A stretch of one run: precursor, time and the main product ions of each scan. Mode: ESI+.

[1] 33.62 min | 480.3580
104.108 924
125.000 569
149.132 125
166.060 163
167.978 228
181.027 514
184.073 999
185.078 118
240.099 683
241.106 155
339.289 516
340.287 198
421.209 361
422.211 131

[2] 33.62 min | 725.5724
145.103 122
146.983 133
184.072 342
203.179 289
269.226 127
280.270 175
361.272 999
362.278 416
363.281 144
364.261 490
542.488 243
666.479 275
667.484 122
725.565 300

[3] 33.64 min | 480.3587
104.108 999
124.937 92
125.000 366
166.061 180
167.979 308
181.025 347
182.031 90
184.074 851
185.077 111
240.100 528
308.295 133
339.290 537
340.292 210
421.217 133

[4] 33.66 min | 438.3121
98.982 63
135.076 45
155.005 75
184.079 48
198.051 43
226.260 56
241.217 48
242.248 99
258.197 50
266.284 999
267.287 228
284.293 190
364.262 57
380.385 43

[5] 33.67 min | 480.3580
98.986 107
104.108 762
121.103 110
125.000 584
125.130 102
166.063 226
167.981 223
181.024 533
184.073 934
185.075 161
240.098 638
337.279 110
339.289 999
421.204 172

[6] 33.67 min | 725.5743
121.102 169
161.134 120
184.073 299
269.227 143
279.266 151
361.274 999
362.277 375
363.279 138
364.260 242
365.261 130
542.490 414
583.508 154
666.481 416
667.480 304

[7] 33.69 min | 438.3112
98.984 56
109.105 56
155.009 101
181.084 54
198.055 56
226.249 231
241.215 80
242.250 136
257.163 58
266.284 999
267.289 261
284.295 164
285.294 58
420.295 54

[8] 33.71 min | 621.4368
121.066 564
127.009 564
128.961 564
133.084 666
154.057 538
177.111 538
178.116 538
181.153 692
225.092 589
317.185 999
550.274 769
555.268 871
619.306 922
619.418 948

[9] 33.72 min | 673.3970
133.068 187
153.124 214
158.962 187
181.084 196
184.075 312
211.131 196
229.110 214
315.104 794
316.185 482
381.258 999
382.261 214
503.246 339
527.319 535
607.469 205

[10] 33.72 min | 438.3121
95.082 67
98.983 140
101.131 67
120.968 67
155.010 79
156.015 70
221.060 67
242.252 131
266.283 999
267.285 195
267.326 73
284.290 241
364.257 92
420.293 67

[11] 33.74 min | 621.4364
99.080 666
104.110 589
166.168 589
171.099 563
198.977 666
226.921 538
227.137 691
255.234 640
277.218 691
321.145 563
482.261 999
537.250 563
542.489 563
555.265 717

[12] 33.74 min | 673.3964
134.089 178
158.963 143
200.955 143
211.130 226
226.947 279
315.104 898
316.176 232
363.265 161
381.257 999
382.273 274
473.379 149
503.244 339
527.311 333
528.328 196

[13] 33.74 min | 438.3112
112.112 90
131.012 86
134.093 101
142.024 83
155.010 126
242.250 244
243.252 165
253.142 93
254.038 83
266.284 999
267.287 234
284.296 288
285.302 133
333.209 90

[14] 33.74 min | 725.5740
131.088 103
184.075 136
203.182 132
266.285 80
269.227 89
279.266 132
361.274 999
362.277 224
364.259 224
421.204 76
542.489 210
543.501 98
666.482 290
667.480 203

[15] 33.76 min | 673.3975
200.950 183
226.951 267
298.147 183
315.107 838
316.178 206
317.195 191
329.219 183
381.261 999
382.261 214
503.244 442
504.254 214
527.325 633
528.325 290
560.317 183

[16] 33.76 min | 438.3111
133.089 72
142.025 72
143.082 79
155.009 83
221.187 72
242.248 158
260.002 72
266.283 999
267.287 356
284.294 75
285.292 122
286.300 79
364.257 208
436.282 90

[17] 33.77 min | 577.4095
128.963 577
136.090 466
158.967 777
176.990 444
177.111 422
251.122 422
269.248 444
294.219 555
316.179 577
349.057 422
385.138 422
510.294 444
535.892 511
575.378 999

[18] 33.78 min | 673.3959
155.140 97
226.949 195
315.103 754
316.184 126
381.260 999
382.268 173
383.270 112
482.257 101
503.247 213
504.247 119
505.260 119
527.322 191
528.320 119
605.197 97

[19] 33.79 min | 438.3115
109.105 69
155.008 87
156.018 66
183.082 75
235.098 75
242.252 110
259.098 66
266.190 64
266.283 999
267.286 191
284.294 231
285.297 78
286.320 66
380.391 84

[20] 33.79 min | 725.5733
137.133 87
146.983 81
171.116 94
184.073 168
203.181 140
226.948 81
269.230 85
361.272 999
362.278 168
364.265 276
365.267 83
542.486 157
666.488 189
667.478 151

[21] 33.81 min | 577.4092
87.959 879
146.980 759
158.961 879
164.066 879
169.046 919
259.169 879
280.260 840
309.202 879
316.183 999
324.269 919
359.192 840
457.250 840
520.310 799
532.253 799

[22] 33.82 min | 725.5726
146.980 96
184.073 183
203.179 161
204.181 81
270.233 81
279.266 91
361.273 999
362.275 189
364.262 311
367.274 67
542.485 115
666.479 377
667.489 183
725.563 172

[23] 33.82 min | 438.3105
98.982 59
111.039 59
131.956 59
155.013 112
234.163 67
238.270 64
242.246 126
266.285 999
267.289 327
268.288 96
284.295 244
285.297 107
319.189 62
380.391 83

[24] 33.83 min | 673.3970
126.054 75
211.128 161
315.105 807
316.106 90
321.142 87
336.940 87
357.182 87
381.261 999
382.263 218
503.247 272
504.253 123
527.317 242
528.319 191
657.616 78

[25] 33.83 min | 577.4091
139.058 448
146.982 362
184.076 327
194.996 327
208.099 345
226.951 655
227.122 379
263.092 379
276.969 345
316.182 999
427.302 362
445.991 465
446.167 362
510.294 396

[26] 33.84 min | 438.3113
79.889 55
98.987 68
142.023 55
155.010 95
198.051 53
232.069 68
233.194 55
266.285 999
267.285 146
268.293 53
284.294 233
285.303 83
309.122 60
364.271 95

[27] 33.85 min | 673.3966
211.129 134
309.237 50
315.108 620
316.107 86
333.106 84
357.184 110
380.435 60
381.262 999
382.262 328
382.303 74
503.246 268
504.250 186
527.319 242
529.322 72

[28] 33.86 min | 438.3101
98.981 54
111.117 84
124.015 54
142.026 101
155.012 116
169.061 64
198.059 59
242.251 81
266.284 999
267.287 225
284.293 254
285.293 123
291.240 54
420.285 62

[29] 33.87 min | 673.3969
169.047 41
211.130 42
315.104 479
316.108 117
333.111 63
357.189 68
381.261 999
382.262 299
383.263 86
503.244 282
504.247 73
527.322 239
528.322 102
529.329 45

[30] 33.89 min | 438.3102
98.979 59
111.079 66
155.015 197
160.966 78
172.992 81
177.101 72
266.284 999
267.288 300
284.296 231
285.298 66
303.111 62
364.257 156
365.274 69
380.399 137

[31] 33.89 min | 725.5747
117.073 150
169.085 147
184.075 209
261.258 205
269.225 202
279.270 222
361.273 999
362.273 318
364.261 356
438.297 161
542.490 332
583.510 171
666.476 537
667.485 202

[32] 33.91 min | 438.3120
133.085 107
142.027 88
155.012 134
242.243 93
253.279 74
266.284 999
267.286 175
284.295 361
285.297 107
364.259 112
365.269 68
380.392 112
420.281 85
438.312 90

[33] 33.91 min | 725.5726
117.070 99
131.086 117
133.100 115
146.982 140
184.072 237
185.076 102
203.182 173
330.284 94
361.275 999
362.279 240
364.262 334
542.487 252
666.484 367
667.489 235

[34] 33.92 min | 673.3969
153.126 63
211.129 111
226.955 59
315.105 524
316.105 100
333.119 98
357.192 56
381.260 999
382.264 337
503.246 451
504.252 122
505.255 102
527.319 394
528.320 255

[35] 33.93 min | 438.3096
103.075 54
142.021 68
155.012 49
159.075 54
160.959 49
199.180 52
266.178 54
266.284 999
267.288 283
284.294 137
289.143 52
364.261 118
380.384 73
436.378 57

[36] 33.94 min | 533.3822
104.106 532
153.124 214
155.039 170
176.994 456
195.004 999
196.022 148
339.288 423
379.277 209
389.310 198
441.225 302
442.241 170
459.247 187
471.285 659
472.287 220

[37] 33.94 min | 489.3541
145.996 339
146.984 202
176.991 367
197.986 229
265.263 202
321.140 202
367.281 211
422.229 247
427.234 220
427.259 367
443.260 266
444.254 220
445.269 999
446.277 303

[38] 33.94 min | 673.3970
171.138 71
187.072 66
211.130 112
315.104 429
316.107 95
357.183 85
381.260 999
381.770 76
382.264 360
503.246 418
504.242 138
527.315 479
528.320 180
530.350 66

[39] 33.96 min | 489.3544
120.093 325
138.976 300
165.088 287
176.993 350
357.149 312
363.284 400
421.246 287
425.236 287
443.241 662
444.245 450
445.266 999
446.277 550
447.226 300
487.377 362

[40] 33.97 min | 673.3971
153.858 98
172.149 102
184.071 160
211.130 211
315.104 531
316.105 211
357.189 120
357.908 84
381.260 999
382.264 189
503.243 443
504.250 185
527.318 323
528.322 171

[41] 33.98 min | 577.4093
120.961 555
123.043 638
164.017 666
164.068 555
226.952 694
233.188 555
238.107 749
306.902 666
321.170 583
324.269 999
343.297 611
390.309 583
511.303 555
575.382 611

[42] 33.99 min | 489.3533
120.965 168
145.995 194
176.991 513
184.090 203
201.157 186
366.333 186
421.231 548
424.233 212
427.263 477
443.253 292
444.259 389
445.267 999
446.275 301
447.266 274

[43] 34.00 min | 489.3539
120.965 198
145.995 206
167.982 206
176.992 496
177.215 221
204.118 183
321.136 343
327.277 198
365.307 335
421.226 313
443.257 267
445.271 999
446.275 305
448.240 229

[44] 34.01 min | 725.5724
134.105 108
184.074 211
203.179 319
271.242 105
279.265 143
361.273 999
362.276 289
364.260 427
365.258 85
438.293 83
542.487 249
666.483 477
667.488 108
721.441 85

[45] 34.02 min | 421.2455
69.034 74
132.013 106
141.088 314
146.981 999
147.985 88
203.043 251
212.110 78
217.120 92
221.054 688
282.041 78
289.289 78
321.144 872
322.150 148
419.178 85

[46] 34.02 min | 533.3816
104.106 770
105.114 243
115.036 156
176.993 362
195.002 999
226.950 160
339.291 417
340.295 142
392.752 124
471.285 839
472.286 490
473.261 142
473.292 179
515.305 128

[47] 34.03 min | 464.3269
98.984 283
124.999 71
128.075 71
155.010 159
210.135 88
292.260 69
292.298 999
293.304 239
299.066 115
310.309 255
312.323 96
365.169 80
390.284 118
446.303 118

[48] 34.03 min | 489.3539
110.059 163
120.966 428
145.996 245
176.993 401
266.187 170
365.299 211
366.303 218
367.281 279
421.237 258
427.256 523
443.253 299
445.270 999
446.271 618
486.296 211

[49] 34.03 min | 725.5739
105.070 103
171.104 103
184.073 214
269.227 108
279.265 181
361.274 999
362.276 331
364.260 294
365.267 135
542.490 246
543.495 147
583.505 103
666.479 462
667.483 282

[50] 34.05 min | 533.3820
104.106 706
105.110 173
146.986 105
147.989 90
195.001 785
339.286 323
340.293 113
441.235 113
442.241 120
462.764 109
471.284 999
472.290 372
473.274 147
531.348 139

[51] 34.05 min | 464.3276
111.120 57
142.023 83
146.983 59
155.009 83
173.019 78
199.070 95
292.299 999
293.304 287
294.310 76
310.310 354
311.314 76
366.173 66
390.271 169
446.322 93

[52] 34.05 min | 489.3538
104.109 285
150.976 235
161.150 245
176.992 856
220.937 285
321.141 459
327.288 235
365.301 265
421.235 622
443.251 714
444.255 734
445.267 999
446.271 815
447.248 255

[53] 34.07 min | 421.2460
132.012 46
143.092 66
146.915 44
146.981 999
147.985 55
203.043 101
221.054 415
249.182 44
321.145 632
322.155 128
324.296 46
377.235 41
380.090 46

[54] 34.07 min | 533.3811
104.108 453
105.117 75
146.980 207
176.989 141
195.003 680
226.950 115
269.040 112
339.292 402
340.298 86
471.285 999
472.286 402
473.290 258
474.292 89
530.363 115

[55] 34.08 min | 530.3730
104.109 500
133.087 88
141.163 65
146.983 86
164.007 67
176.990 62
177.112 83
195.004 129
229.216 72
339.287 96
340.296 60
441.245 68
471.284 999
472.288 231

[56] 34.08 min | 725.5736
121.102 169
184.072 259
185.079 241
203.179 244
269.229 144
270.229 171
361.273 999
362.276 400
364.260 575
365.268 184
421.228 196
542.489 316
666.483 379
723.498 196

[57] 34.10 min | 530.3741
104.107 415
133.088 227
146.981 210
176.994 118
177.109 61
195.001 282
229.217 51
277.227 62
339.287 84
441.227 56
470.261 70
471.285 999
472.290 322
485.258 72

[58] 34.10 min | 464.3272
95.087 45
109.101 85
117.963 47
123.118 49
142.025 60
155.012 117
199.076 62
210.089 51
292.299 999
293.307 333
310.309 461
311.315 62
349.328 49
446.297 51

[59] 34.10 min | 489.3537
120.968 189
145.994 236
176.991 999
195.005 291
321.144 417
421.236 244
422.231 236
425.241 401
427.253 354
428.260 189
443.256 582
444.257 220
445.266 771
446.270 362

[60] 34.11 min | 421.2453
141.089 94
146.982 999
203.044 194
221.055 527
222.056 100
241.178 43
321.144 673
419.181 71

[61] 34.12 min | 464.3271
98.985 61
109.100 63
142.025 74
173.023 74
226.947 78
265.078 72
292.301 999
293.303 332
294.298 64
310.312 227
311.312 165
329.210 74
365.174 80
390.292 76

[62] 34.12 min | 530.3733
104.107 643
105.112 56
133.087 204
146.982 124
175.154 56
176.994 152
177.110 94
195.001 175
226.952 75
339.289 53
459.248 48
471.284 999
472.289 241
473.284 54

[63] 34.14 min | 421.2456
120.965 76
133.089 48
141.090 63
146.982 999
147.983 48
164.991 52
203.045 287
216.988 46
221.055 486
223.057 76
225.042 50
321.142 791
322.142 117
419.274 65

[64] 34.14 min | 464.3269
95.085 64
142.025 49
292.299 999
293.302 217
294.304 46
310.308 183
311.313 64
390.275 57
446.295 64

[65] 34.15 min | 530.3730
104.108 512
133.086 171
146.979 168
176.989 62
195.004 287
339.291 87
427.254 60
428.256 92
469.260 77
470.279 77
471.283 999
472.289 321
473.265 91
474.304 62

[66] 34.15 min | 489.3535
120.966 327
145.992 295
158.962 311
165.096 221
176.993 999
365.304 237
421.232 598
422.242 262
427.256 287
443.251 852
444.256 704
445.268 868
446.276 311
487.096 221

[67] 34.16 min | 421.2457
120.968 102
141.088 215
146.941 47
146.982 980
147.983 66
203.044 260
204.050 83
221.056 803
222.059 113
241.176 130
321.144 999
322.148 169
323.154 81
419.181 122

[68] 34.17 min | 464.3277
95.087 57
97.101 64
98.984 60
142.025 97
146.983 45
155.012 69
265.084 63
292.299 999
293.301 283
294.308 73
310.311 214
311.313 80
365.165 61
390.274 76

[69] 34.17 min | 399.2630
98.987 418
119.108 345
124.082 381
125.000 999
143.011 527
169.035 381
169.998 381
184.071 618
199.070 363
225.791 363
304.116 563
309.286 363
339.141 454
396.457 472

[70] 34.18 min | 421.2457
132.016 56
141.089 133
146.982 999
172.222 40
184.075 51
203.044 271
204.048 67
221.056 629
222.061 90
321.143 647
321.399 40
322.146 143
323.142 46
419.179 56

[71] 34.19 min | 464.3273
98.983 76
155.009 121
156.180 53
173.020 41
292.300 999
293.303 253
294.303 47
310.309 254
311.309 66
390.275 81
391.289 83
446.300 44

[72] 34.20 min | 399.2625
98.988 434
101.099 630
109.099 478
125.002 478
128.948 456
165.091 456
182.185 456
184.073 999
199.074 695
228.939 500
233.039 456
296.297 739
341.363 521
399.269 739

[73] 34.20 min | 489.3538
120.967 207
176.993 821
177.998 218
194.999 275
319.136 195
321.143 270
365.304 287
421.232 488
422.233 155
425.232 253
443.253 758
444.253 557
445.268 999
446.269 201

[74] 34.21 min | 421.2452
141.088 62
146.982 974
147.018 48
150.027 43
194.064 46
203.044 338
221.056 635
222.061 142
223.060 85
247.071 75
321.143 999
322.144 151
402.178 44
419.186 117

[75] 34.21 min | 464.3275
98.984 104
109.100 86
121.099 41
135.113 44
137.134 48
149.133 49
155.011 176
173.016 58
292.299 999
293.303 259
294.303 59
310.309 360
311.313 66
390.276 62

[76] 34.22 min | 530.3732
104.107 950
105.114 45
133.085 55
146.981 134
158.966 55
176.993 77
195.002 156
339.287 114
365.301 51
427.255 59
469.271 51
471.285 999
472.289 225
473.288 105

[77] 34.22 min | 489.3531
120.963 279
145.996 321
176.992 690
194.998 169
321.137 508
339.283 206
365.304 460
421.233 648
425.243 176
427.256 188
443.251 799
444.256 351
445.266 999
446.272 188

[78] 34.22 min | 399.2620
101.093 524
124.997 524
126.014 724
143.012 849
165.170 524
169.023 524
178.092 524
184.073 524
189.002 549
199.074 999
226.072 524
246.225 575
264.273 599
397.285 624

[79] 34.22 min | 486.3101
120.969 392
145.997 311
146.979 206
176.993 874
195.003 210
241.216 299
363.283 138
365.306 283
421.230 194
425.244 239
443.251 967
444.260 311
445.267 999
446.268 218

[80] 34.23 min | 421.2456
120.965 41
141.088 108
146.982 999
148.984 49
203.044 239
221.055 555
241.173 50
321.145 640
322.145 97

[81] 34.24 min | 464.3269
98.098 41
98.985 45
109.101 44
155.011 99
173.017 46
292.300 999
293.302 232
294.304 44
310.311 189
311.310 68
390.279 94

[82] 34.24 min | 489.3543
120.963 378
146.980 236
176.992 999
178.993 236
221.055 432
321.146 486
365.299 290
421.231 405
422.235 277
443.254 811
444.258 560
445.267 804
446.274 533
487.318 473

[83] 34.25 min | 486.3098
120.967 250
133.086 230
146.001 104
176.992 924
195.003 179
363.284 119
421.234 75
425.245 149
427.258 92
443.253 999
444.259 218
445.266 248
446.276 104
483.809 75

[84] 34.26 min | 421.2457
141.088 174
146.982 999
147.988 42
203.044 157
221.055 537
222.058 58
241.179 45
321.143 745
322.148 103
419.182 83

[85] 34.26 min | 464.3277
98.985 60
155.011 141
265.085 42
292.300 999
293.302 263
310.311 292
311.314 108
321.142 45
390.279 83

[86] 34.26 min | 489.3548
120.965 216
146.978 85
176.992 999
195.008 128
200.952 85
321.147 103
365.304 142
421.236 425
425.247 163
443.255 556
444.256 319
445.269 386
446.272 184
447.269 159

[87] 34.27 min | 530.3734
104.107 492
105.110 109
120.966 56
146.983 65
176.993 70
195.003 102
269.037 66
339.291 50
389.305 55
469.271 98
471.284 999
472.289 238
473.288 60
485.275 107

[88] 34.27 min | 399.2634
98.985 999
101.097 322
125.003 593
143.011 610
157.991 440
163.949 339
172.024 423
194.932 339
199.073 356
208.205 390
264.264 593
265.176 440
340.350 339
351.744 372

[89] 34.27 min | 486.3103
120.964 315
133.086 207
145.995 235
176.992 894
177.995 119
195.004 410
321.144 151
363.285 182
365.306 126
421.229 189
425.240 207
443.253 999
444.260 393
445.270 498

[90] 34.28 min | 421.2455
141.088 65
146.981 999
203.044 293
204.046 42
221.056 670
222.060 46
321.144 737
322.147 83
419.177 66

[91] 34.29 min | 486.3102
120.966 86
133.087 152
145.997 216
176.992 885
177.110 95
195.002 136
321.140 93
363.286 157
421.231 255
425.246 190
427.257 107
443.252 999
444.257 195
445.267 178

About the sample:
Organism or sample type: Homo sapiens
Instrument: maXis
Clinical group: cystic fibrosis
Material: sputum
Method: maXis instrument, HPLC
Dataset: CF sputum HPLC CF v non-CF maxis
